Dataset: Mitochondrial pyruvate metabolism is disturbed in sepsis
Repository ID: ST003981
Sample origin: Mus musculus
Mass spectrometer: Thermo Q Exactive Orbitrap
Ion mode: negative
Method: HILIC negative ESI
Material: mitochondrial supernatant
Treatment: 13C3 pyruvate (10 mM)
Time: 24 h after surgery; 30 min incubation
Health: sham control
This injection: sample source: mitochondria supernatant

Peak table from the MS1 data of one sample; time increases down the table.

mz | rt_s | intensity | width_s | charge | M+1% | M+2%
298.201 | 1234 | 5.1e5 | 37 | - | - | -
147.030 | 1235 | 1.3e6 | 27 | - | - | -
227.176 | 1235 | 4.0e5 | 60 | - | - | -
137.061 | 1235 | 3.2e5 | 45 | - | - | -
353.160 | 1238 | 3.2e5 | 24 | - | - | -
182.118 | 1243 | 7.0e6 | 39 | 1 | 11 | -
272.113 | 1243 | 1.2e6 | 54 | - | - | -
295.201 | 1244 | 1.0e6 | 27 | 1 | 21 | -
159.099 | 1244 | 7.5e5 | 5 | - | - | -
161.109 | 1246 | 4.5e5 | 21 | - | - | -
179.035 | 1248 | 3.5e5 | 25 | - | - | -
287.168 | 1248 | 3.7e5 | 40 | - | - | -
369.175 | 1248 | 3.1e5 | 21 | - | - | -
142.124 | 1249 | 8.6e6 | 5 | - | - | -
241.105 | 1249 | 1.7e6 | 23 | 1 | 11 | -
319.211 | 1249 | 3.6e5 | 17 | - | - | -
219.102 | 1249 | 4.0e5 | 23 | - | - | -
243.142 | 1251 | 5.2e5 | 28 | - | - | -
124.113 | 1251 | 3.5e5 | 20 | - | - | -
184.098 | 1252 | 3.7e6 | 25 | - | - | -
168.103 | 1253 | 9.4e5 | 48 | - | - | -
185.101 | 1255 | 3.8e5 | 26 | - | - | -
159.107 | 1255 | 4.6e5 | 15 | - | - | -
168.066 | 1256 | 1.2e6 | 78 | - | - | -
126.092 | 1256 | 4.4e5 | 38 | - | - | -
186.113 | 1257 | 8.2e6 | 30 | - | - | -
137.085 | 1257 | 7.2e5 | 25 | - | - | -
280.210 | 1257 | 6.3e5 | 25 | - | - | -
339.227 | 1258 | 2.2e6 | 25 | 1 | 21 | -
279.207 | 1259 | 3.7e6 | 25 | - | - | -
253.119 | 1259 | 9.1e5 | 23 | - | - | -
256.118 | 1259 | 2.4e6 | 132 | 1 | 14 | -
187.117 | 1259 | 8.3e5 | 29 | - | - | -
122.061 | 1262 | 7.9e5 | 58 | - | - | -
216.087 | 1262 | 3.2e5 | 34 | - | - | -
147.030 | 1262 | 1.1e6 | 6 | - | - | -
313.212 | 1263 | 1.7e6 | 32 | - | - | -
353.160 | 1263 | 3.6e5 | 14 | - | - | -
258.134 | 1263 | 4.0e6 | 33 | 1 | 13 | -
253.191 | 1263 | 8.3e5 | 31 | - | - | -
302.196 | 1263 | 7.6e5 | 40 | - | - | -
252.087 | 1263 | 4.9e5 | 27 | - | - | -
144.103 | 1265 | 9.2e5 | 200 | - | - | -
186.031 | 1267 | 5.3e5 | 28 | - | - | -
314.215 | 1267 | 3.1e5 | 32 | - | - | -
147.030 | 1267 | 1.1e6 | 15 | - | - | -
185.027 | 1269 | 5.3e6 | 30 | - | - | -
212.165 | 1269 | 4.2e6 | 34 | - | - | -
189.113 | 1270 | 3.2e5 | 18 | - | - | -
213.169 | 1273 | 5.9e5 | 31 | - | - | -
273.189 | 1273 | 3.5e5 | 34 | - | - | -
226.072 | 1274 | 3.2e5 | 144 | - | - | -
353.159 | 1275 | 3.6e5 | 4 | - | - | -
272.186 | 1275 | 1.9e6 | 37 | - | - | -
326.196 | 1275 | 1.3e6 | 28 | - | - | -
287.241 | 1275 | 3.8e5 | 28 | - | - | -
187.061 | 1277 | 9.4e5 | 60 | - | - | -
243.123 | 1277 | 8.3e5 | 23 | - | - | -
271.154 | 1277 | 7.1e5 | 40 | - | - | -
198.077 | 1277 | 4.2e5 | 293 | - | - | -
286.238 | 1277 | 2.1e6 | 30 | - | - | -
312.180 | 1277 | 9.9e5 | 23 | - | - | -
227.128 | 1278 | 2.5e6 | 20 | 1 | 12 | -
252.123 | 1278 | 1.6e6 | 30 | - | - | -
353.159 | 1279 | 3.7e5 | 4 | - | - | -
239.089 | 1281 | 9.5e5 | 18 | - | - | -
147.030 | 1282 | 8.6e5 | 33 | - | - | -
215.092 | 1282 | 5.5e5 | 20 | - | - | -
113.097 | 1283 | 8.8e6 | 21 | 1 | 8 | -
241.107 | 1283 | 3.2e5 | 10 | - | - | -
87.009 | 1284 | 6.4e6 | 594 | - | - | -
143.071 | 1284 | 3.0e6 | 24 | 1 | 8 | -
214.144 | 1284 | 2.3e6 | 25 | 1 | 13 | -
245.139 | 1284 | 5.1e5 | 35 | - | - | -
197.082 | 1284 | 3.2e5 | 26 | - | - | -
367.160 | 1284 | 4.1e5 | 16 | - | - | -
246.134 | 1285 | 8.0e5 | 21 | - | - | -
269.113 | 1286 | 7.1e5 | 23 | - | - | -
209.137 | 1287 | 3.4e5 | 38 | - | - | -
313.248 | 1289 | 4.0e5 | 18 | - | - | -
214.108 | 1289 | 2.7e6 | 34 | - | - | -
371.290 | 1292 | 3.5e5 | 27 | - | - | -
208.134 | 1293 | 2.8e6 | 107 | - | - | -
130.087 | 1293 | 7.8e5 | 60 | - | - | -
298.237 | 1297 | 7.1e5 | 25 | 1 | 19 | -
174.077 | 1299 | 6.7e5 | 18 | - | - | -
257.150 | 1299 | 3.8e5 | 81 | - | - | -
298.128 | 1300 | 7.6e5 | 44 | - | - | -
174.085 | 1300 | 3.2e5 | 19 | - | - | -
265.130 | 1301 | 5.0e5 | 16 | - | - | -
171.103 | 1303 | 5.4e6 | 36 | - | - | -
173.082 | 1303 | 3.7e6 | 21 | - | - | -
128.108 | 1303 | 2.0e6 | 21 | 1 | 8 | -
216.124 | 1303 | 1.3e6 | 20 | - | - | -
386.253 | 1303 | 3.3e5 | 45 | - | - | -
241.108 | 1303 | 3.1e5 | 25 | - | - | -
185.101 | 1303 | 4.4e5 | 20 | - | - | -
294.131 | 1303 | 3.8e5 | 18 | - | - | -
242.103 | 1304 | 9.1e5 | 63 | 1 | 14 | -
422.202 | 1304 | 4.3e5 | 18 | - | - | -
172.106 | 1306 | 5.3e5 | 30 | - | - | -
395.148 | 1308 | 7.4e5 | 46 | - | - | -
184.098 | 1308 | 4.6e6 | 21 | - | - | -
441.296 | 1308 | 5.8e5 | 14 | 1 | 26 | -
255.072 | 1308 | 4.2e5 | 65 | - | - | -
268.227 | 1309 | 3.4e5 | 27 | - | - | -
266.133 | 1312 | 3.5e5 | 28 | - | - | -
332.206 | 1313 | 3.1e5 | 34 | - | - | -
274.165 | 1313 | 2.0e6 | 28 | - | - | -
192.139 | 1313 | 1.7e6 | 26 | 1 | 13 | -
464.104 | 1313 | 7.1e5 | 46 | - | - | -
316.175 | 1313 | 4.7e5 | 87 | - | - | -
230.139 | 1314 | 1.4e6 | 23 | 1 | 15 | -
317.206 | 1314 | 6.0e5 | 29 | - | - | -
388.269 | 1314 | 4.0e5 | 32 | - | - | -
241.107 | 1314 | 3.6e5 | 5 | - | - | -
224.092 | 1314 | 3.6e5 | 86 | - | - | -
264.136 | 1314 | 8.8e5 | 28 | - | - | -
157.106 | 1315 | 1.3e6 | 27 | - | - | -
240.069 | 1317 | 4.5e5 | 14 | - | - | -
297.217 | 1318 | 3.5e5 | 31 | - | - | -
280.154 | 1318 | 9.8e5 | 35 | - | - | -
153.056 | 1321 | 2.3e6 | 95 | - | - | -
194.118 | 1321 | 8.8e5 | 27 | - | - | -
211.097 | 1321 | 6.6e5 | 25 | - | - | -
250.119 | 1321 | 4.9e5 | 24 | - | - | -
337.284 | 1324 | 4.9e5 | 81 | - | - | -
273.189 | 1326 | 9.9e5 | 22 | - | - | -
272.186 | 1328 | 6.3e6 | 23 | - | - | -
236.092 | 1328 | 4.9e5 | 23 | - | - | -
285.225 | 1329 | 8.3e5 | 24 | - | - | -
529.422 | 1330 | 3.3e5 | 23 | - | - | -
314.232 | 1330 | 3.3e5 | 20 | - | - | -
158.119 | 1331 | 7.4e6 | 102 | 1 | 8 | -
284.222 | 1331 | 4.5e6 | 27 | - | - | -
198.113 | 1331 | 2.5e6 | 63 | - | - | -
168.139 | 1331 | 2.3e6 | 16 | - | - | -
199.097 | 1331 | 9.7e5 | 29 | - | - | -
154.124 | 1331 | 8.9e5 | 24 | - | - | -
213.169 | 1331 | 3.5e5 | 26 | - | - | -
232.155 | 1331 | 3.4e5 | 36 | - | - | -
325.248 | 1332 | 6.3e5 | 24 | - | - | -
230.103 | 1334 | 4.4e6 | 19 | 1 | 11 | -
125.061 | 1334 | 2.1e6 | 55 | - | - | -
199.117 | 1334 | 3.1e5 | 60 | - | - | -
268.118 | 1335 | 3.6e6 | 52 | 1 | 14 | -
185.082 | 1335 | 3.4e6 | 43 | 1 | 10 | -
510.329 | 1335 | 4.3e5 | 21 | - | - | -
220.097 | 1335 | 4.1e5 | 25 | - | - | -
290.123 | 1335 | 3.1e5 | 16 | - | - | -
286.237 | 1335 | 2.4e6 | 32 | - | - | -
273.181 | 1335 | 6.3e5 | 25 | - | - | -
231.171 | 1335 | 5.0e5 | 23 | - | - | -
287.241 | 1337 | 3.9e5 | 30 | - | - | -
227.176 | 1337 | 1.5e6 | 32 | 1 | 15 | -
401.337 | 1339 | 4.1e5 | 33 | - | - | -
226.108 | 1339 | 1.7e6 | 61 | - | - | -
201.124 | 1339 | 1.6e6 | 18 | - | - | -
224.129 | 1340 | 5.0e6 | 55 | 1 | 13 | -
174.113 | 1340 | 1.3e6 | 34 | - | - | -
192.103 | 1340 | 4.1e5 | 50 | - | - | -
196.061 | 1340 | 4.4e6 | 16 | 1 | 10 | -
147.030 | 1340 | 8.4e5 | 216 | - | - | -
255.134 | 1344 | 7.2e5 | 17 | - | - | -
271.165 | 1345 | 5.1e5 | 46 | - | - | -
169.050 | 1345 | 3.3e5 | 5 | - | - | -
241.127 | 1346 | 6.7e5 | 58 | - | - | -
212.979 | 1347 | 6.0e5 | 14 | - | - | -
240.123 | 1348 | 5.3e6 | 92 | - | - | -
142.087 | 1348 | 4.1e6 | 28 | 1 | 8 | -
237.160 | 1348 | 1.1e6 | 19 | - | - | -
155.108 | 1348 | 4.4e5 | 40 | - | - | -
169.050 | 1348 | 3.9e5 | 5 | - | - | -
213.124 | 1349 | 3.1e6 | 17 | 1 | 12 | -
168.989 | 1350 | 1.2e6 | 14 | - | - | -
283.117 | 1350 | 1.2e6 | 17 | - | - | -
254.085 | 1350 | 8.5e5 | 20 | - | - | -
314.269 | 1350 | 8.3e5 | 18 | 1 | 23 | -
319.141 | 1350 | 4.4e5 | 16 | - | - | -
274.201 | 1350 | 1.4e6 | 35 | - | - | -
385.305 | 1351 | 3.3e5 | 29 | - | - | -
283.165 | 1351 | 5.4e5 | 22 | - | - | -
357.274 | 1351 | 3.1e5 | 38 | - | - | -
246.134 | 1352 | 6.3e5 | 30 | - | - | -
209.118 | 1353 | 8.9e5 | 31 | - | - | -
230.139 | 1354 | 1.4e6 | 24 | 1 | 12 | -
311.196 | 1354 | 3.0e5 | 61 | - | - | -
352.156 | 1354 | 1.4e6 | 59 | - | - | -
266.139 | 1355 | 1.4e6 | 31 | 1 | 18 | -
269.186 | 1355 | 3.4e5 | 71 | - | - | -
209.165 | 1357 | 8.8e6 | 23 | 1 | 13 | -
255.171 | 1358 | 4.8e5 | 43 | - | - | -
299.160 | 1358 | 4.0e5 | 19 | - | - | -
169.050 | 1358 | 3.8e5 | 9 | - | - | -
270.243 | 1358 | 6.4e6 | 29 | - | - | -
201.077 | 1361 | 1.0e6 | 28 | - | - | -
169.050 | 1361 | 3.5e5 | 5 | - | - | -
271.056 | 1362 | 6.3e5 | 14 | - | - | -
271.246 | 1362 | 1.2e6 | 29 | - | - | -
270.080 | 1362 | 4.8e5 | 12 | - | - | -
260.149 | 1363 | 8.0e6 | 16 | 1 | 13 | -
356.206 | 1363 | 8.1e5 | 25 | - | - | -
238.071 | 1363 | 3.1e5 | 17 | - | - | -
212.137 | 1363 | 8.6e5 | 25 | - | - | -
257.186 | 1363 | 4.4e5 | 54 | - | - | -
215.184 | 1364 | 3.4e5 | 368 | - | - | -
185.129 | 1365 | 1.4e6 | 20 | - | - | -
209.129 | 1365 | 7.2e5 | 21 | - | - | -
264.123 | 1366 | 1.4e6 | 20 | 1 | 18 | -
149.061 | 1366 | 3.5e5 | 20 | - | - | -
302.159 | 1367 | 1.1e6 | 23 | - | - | -
280.112 | 1367 | 5.0e5 | 19 | - | - | -
169.050 | 1367 | 3.9e5 | 8 | - | - | -
299.196 | 1368 | 3.6e5 | 30 | - | - | -
183.102 | 1369 | 3.1e6 | 16 | 1 | 11 | -
357.237 | 1369 | 3.7e5 | 31 | - | - | -
278.115 | 1369 | 1.7e6 | 19 | 1 | 14 | -
86.061 | 1369 | 4.6e5 | 48 | - | - | -
358.058 | 1370 | 6.5e5 | 15 | - | - | -
127.076 | 1370 | 5.0e6 | 25 | - | - | -
115.076 | 1370 | 2.2e6 | 20 | - | - | -
113.061 | 1371 | 2.7e6 | 24 | - | - | -
85.029 | 1371 | 2.2e6 | 100 | - | - | -
230.175 | 1371 | 1.5e6 | 25 | 1 | 13 | -
343.258 | 1371 | 8.6e5 | 17 | 1 | 21 | -
139.113 | 1371 | 6.5e5 | 16 | - | - | -
501.281 | 1371 | 5.0e5 | 13 | - | - | -
169.050 | 1371 | 3.3e5 | 3 | - | - | -
129.092 | 1372 | 1.6e6 | 50 | - | - | -
178.087 | 1372 | 1.2e6 | 24 | - | - | -
285.189 | 1372 | 5.4e5 | 17 | - | - | -
330.154 | 1372 | 7.5e5 | 21 | - | - | -
128.080 | 1372 | 4.1e5 | 21 | - | - | -
284.185 | 1374 | 3.3e6 | 18 | - | - | -
169.050 | 1374 | 3.7e5 | 9 | - | - | -
256.191 | 1374 | 3.2e5 | 62 | - | - | -
254.103 | 1374 | 1.2e6 | 35 | - | - | -
285.152 | 1374 | 3.2e5 | 19 | - | - | -
312.144 | 1375 | 4.5e5 | 115 | - | - | -
327.264 | 1376 | 2.1e6 | 18 | 1 | 19 | -
212.136 | 1377 | 7.3e5 | 6 | - | - | -
487.265 | 1377 | 3.9e5 | 12 | - | - | -
164.108 | 1377 | 3.2e5 | 20 | - | - | -
73.029 | 1377 | 4.3e6 | 4 | - | - | -
471.271 | 1378 | 8.5e5 | 12 | 1 | 29 | -
456.279 | 1378 | 4.1e5 | 14 | - | - | -
328.048 | 1378 | 8.2e5 | 16 | - | - | -
422.301 | 1379 | 3.6e5 | 6 | - | - | -
457.254 | 1379 | 3.1e5 | 13 | - | - | -
169.087 | 1380 | 2.7e6 | 17 | 1 | 10 | -
156.139 | 1380 | 2.0e6 | 16 | - | - | -
285.181 | 1380 | 1.6e6 | 33 | - | - | -
294.131 | 1380 | 1.2e6 | 12 | - | - | -
237.124 | 1380 | 6.2e5 | 17 | - | - | -
353.242 | 1380 | 3.2e5 | 18 | - | - | -
425.264 | 1380 | 2.0e6 | 10 | - | - | -
422.202 | 1380 | 1.8e6 | 12 | 1 | 13 | -
455.275 | 1380 | 1.8e6 | 14 | - | - | -
441.260 | 1380 | 6.5e5 | 11 | - | - | -
457.291 | 1380 | 5.2e5 | 13 | - | - | -
310.237 | 1380 | 4.1e5 | 15 | - | - | -
73.029 | 1381 | 6.3e6 | 10 | - | - | -
441.296 | 1381 | 1.2e6 | 11 | 1 | 31 | -
226.135 | 1381 | 5.0e5 | 14 | - | - | -
438.197 | 1381 | 4.6e5 | 13 | - | - | -
230.128 | 1381 | 4.3e5 | 15 | - | - | -
293.222 | 1381 | 4.3e5 | 20 | - | - | -
308.116 | 1381 | 3.6e5 | 13 | - | - | -
188.093 | 1381 | 2.2e6 | 36 | - | - | -
99.009 | 1381 | 9.1e5 | 18 | - | - | -
228.130 | 1381 | 3.6e5 | 13 | - | - | -
248.105 | 1381 | 3.3e5 | 8 | - | - | -
527.334 | 1381 | 3.3e5 | 15 | - | - | -
498.318 | 1382 | 5.6e5 | 13 | - | - | -
125.097 | 1382 | 9.2e5 | 59 | - | - | -
426.268 | 1382 | 4.1e5 | 10 | - | - | -
288.144 | 1382 | 3.5e5 | 74 | - | - | -
511.339 | 1383 | 6.8e5 | 19 | - | - | -
212.136 | 1383 | 5.7e5 | 4 | - | - | -
214.136 | 1383 | 4.6e5 | 16 | - | - | -
212.124 | 1384 | 4.6e5 | 11 | - | - | -
212.134 | 1384 | 3.8e5 | 16 | - | - | -
499.302 | 1384 | 3.6e5 | 28 | - | - | -
401.228 | 1384 | 3.5e5 | 13 | - | - | -
469.291 | 1384 | 2.4e6 | 14 | - | - | -
310.125 | 1384 | 3.3e5 | 22 | - | - | -
299.185 | 1385 | 4.0e5 | 14 | - | - | -
461.262 | 1385 | 5.6e5 | 10 | - | - | -
467.276 | 1385 | 5.1e5 | 14 | - | - | -
415.244 | 1385 | 4.7e5 | 15 | - | - | -
483.271 | 1385 | 3.5e5 | 18 | - | - | -
439.280 | 1386 | 4.6e6 | 10 | 1 | 24 | -
238.144 | 1386 | 3.7e6 | 78 | - | - | -
248.165 | 1386 | 3.8e5 | 41 | - | - | -
485.286 | 1386 | 3.6e5 | 23 | - | - | -
326.068 | 1386 | 3.3e5 | 17 | - | - | -
254.139 | 1386 | 8.0e6 | 6 | - | - | -
455.311 | 1386 | 2.1e6 | 15 | 1 | 25 | -
437.222 | 1386 | 5.5e5 | 16 | - | - | -
280.154 | 1386 | 4.0e5 | 6 | - | - | -
483.307 | 1386 | 3.9e5 | 21 | - | - | -
169.050 | 1386 | 3.6e5 | 26 | - | - | -
171.122 | 1386 | 3.5e5 | 40 | - | - | -
173.118 | 1386 | 3.3e5 | 27 | - | - | -
454.299 | 1387 | 2.4e6 | 12 | - | - | -
497.322 | 1387 | 6.4e5 | 14 | - | - | -
512.334 | 1387 | 5.6e5 | 11 | - | - | -
201.132 | 1387 | 3.9e5 | 29 | - | - | -
471.307 | 1387 | 3.9e5 | 19 | - | - | -
252.087 | 1387 | 3.2e5 | 22 | - | - | -
308.146 | 1388 | 2.0e6 | 20 | - | - | -
220.134 | 1388 | 8.2e5 | 29 | - | - | -
226.131 | 1388 | 3.3e5 | 9 | - | - | -
226.180 | 1388 | 6.3e5 | 17 | - | - | -
453.296 | 1389 | 9.0e6 | 12 | - | - | -
298.164 | 1389 | 1.5e6 | 76 | 1 | 21 | -
322.131 | 1389 | 1.5e6 | 16 | - | - | -
241.107 | 1389 | 6.4e5 | 48 | - | - | -
470.295 | 1389 | 5.9e5 | 13 | - | - | -
386.253 | 1389 | 4.1e5 | 19 | - | - | -
526.358 | 1389 | 3.3e5 | 17 | - | - | -
555.329 | 1389 | 3.2e5 | 18 | - | - | -
281.222 | 1389 | 4.2e5 | 105 | - | - | -
309.150 | 1389 | 4.0e5 | 16 | - | - | -
102.932 | 1390 | 3.1e5 | 228 | - | - | -
493.328 | 1390 | 5.0e5 | 21 | - | - | -
450.234 | 1390 | 3.6e5 | 15 | - | - | -
227.142 | 1391 | 1.5e6 | 16 | - | - | -
286.128 | 1391 | 9.4e5 | 88 | - | - | -
262.121 | 1391 | 5.7e5 | 13 | - | - | -
513.318 | 1391 | 4.2e5 | 24 | - | - | -
336.147 | 1391 | 3.7e5 | 14 | - | - | -
439.317 | 1391 | 3.3e5 | 17 | - | - | -
509.323 | 1391 | 3.3e5 | 26 | - | - | -
436.218 | 1392 | 3.3e6 | 18 | - | - | -
261.153 | 1392 | 1.4e6 | 17 | - | - | -
481.291 | 1392 | 1.4e6 | 13 | - | - | -
328.248 | 1392 | 1.1e6 | 25 | - | - | -
475.278 | 1392 | 9.1e5 | 13 | 1 | 28 | -
580.433 | 1392 | 7.5e5 | 10 | 1 | 31 | -
385.269 | 1392 | 4.6e5 | 13 | - | - | -
388.196 | 1392 | 4.5e5 | 21 | - | - | -
401.264 | 1392 | 4.1e5 | 19 | - | - | -
342.154 | 1392 | 4.0e5 | 79 | - | - | -
465.296 | 1392 | 3.8e5 | 15 | - | - | -
525.318 | 1392 | 3.4e5 | 28 | - | - | -
226.150 | 1392 | 3.0e6 | 9 | - | - | -
209.105 | 1392 | 1.2e6 | 26 | - | - | -
508.347 | 1392 | 6.1e5 | 16 | - | - | -
195.102 | 1392 | 3.4e5 | 104 | - | - | -
270.243 | 1393 | 5.9e6 | 19 | 1 | 19 | -
450.296 | 1393 | 5.5e5 | 14 | - | - | -
226.155 | 1393 | 4.6e5 | 21 | - | - | -
284.102 | 1393 | 4.0e5 | 47 | - | - | -
117.925 | 1393 | 3.7e5 | 107 | - | - | -
223.145 | 1393 | 5.4e6 | 19 | 1 | 13 | -
525.354 | 1393 | 1.1e6 | 18 | - | - | -
165.056 | 1393 | 6.2e5 | 15 | - | - | -
169.123 | 1393 | 5.8e5 | 24 | - | - | -
280.154 | 1393 | 4.0e5 | 4 | - | - | -
226.139 | 1394 | 2.4e6 | 7 | - | - | -
482.295 | 1394 | 3.5e5 | 18 | - | - | -
353.279 | 1394 | 8.1e6 | 20 | 1 | 22 | 3
507.344 | 1394 | 1.9e6 | 16 | - | - | -
354.063 | 1394 | 1.2e6 | 14 | - | - | -
225.100 | 1394 | 7.6e5 | 16 | - | - | -
539.333 | 1394 | 5.3e5 | 17 | - | - | -
509.287 | 1394 | 3.3e5 | 11 | - | - | -
201.113 | 1396 | 2.1e6 | 20 | - | - | -
194.082 | 1396 | 4.8e5 | 126 | - | - | -
226.151 | 1396 | 1.8e6 | 17 | - | - | -
468.344 | 1396 | 3.1e5 | 16 | - | - | -
226.153 | 1397 | 6.5e5 | 18 | - | - | -
325.175 | 1397 | 7.5e5 | 20 | - | - | -
244.118 | 1398 | 1.5e6 | 24 | 1 | 14 | -
99.009 | 1398 | 9.0e5 | 2 | - | - | -
172.134 | 1399 | 5.3e5 | 21 | - | - | -
179.108 | 1399 | 3.3e5 | 31 | - | - | -
271.154 | 1399 | 1.0e6 | 22 | - | - | -
315.118 | 1400 | 7.2e5 | 17 | - | - | -
283.137 | 1400 | 6.2e5 | 18 | - | - | -
262.180 | 1400 | 9.1e5 | 26 | - | - | -
99.009 | 1401 | 8.1e5 | 5 | - | - | -
164.084 | 1401 | 3.6e5 | 16 | - | - | -
301.212 | 1401 | 1.5e6 | 23 | - | - | -
300.144 | 1401 | 1.1e6 | 51 | - | - | -
372.201 | 1401 | 1.0e6 | 24 | - | - | -
282.133 | 1402 | 3.8e6 | 17 | - | - | -
314.196 | 1404 | 2.3e6 | 21 | 1 | 22 | -
180.103 | 1404 | 2.2e6 | 17 | 1 | 12 | -
224.092 | 1404 | 1.3e6 | 17 | - | - | -
283.165 | 1405 | 3.8e5 | 62 | - | - | -
316.138 | 1405 | 3.3e5 | 110 | - | - | -
348.156 | 1405 | 3.1e5 | 29 | - | - | -
373.233 | 1405 | 3.1e5 | 28 | - | - | -
210.113 | 1405 | 5.7e6 | 16 | 1 | 14 | -
314.159 | 1406 | 1.3e6 | 62 | - | - | -
297.180 | 1408 | 5.5e5 | 19 | - | - | -
244.155 | 1408 | 5.0e6 | 21 | - | - | -
212.137 | 1408 | 2.6e6 | 21 | - | - | -
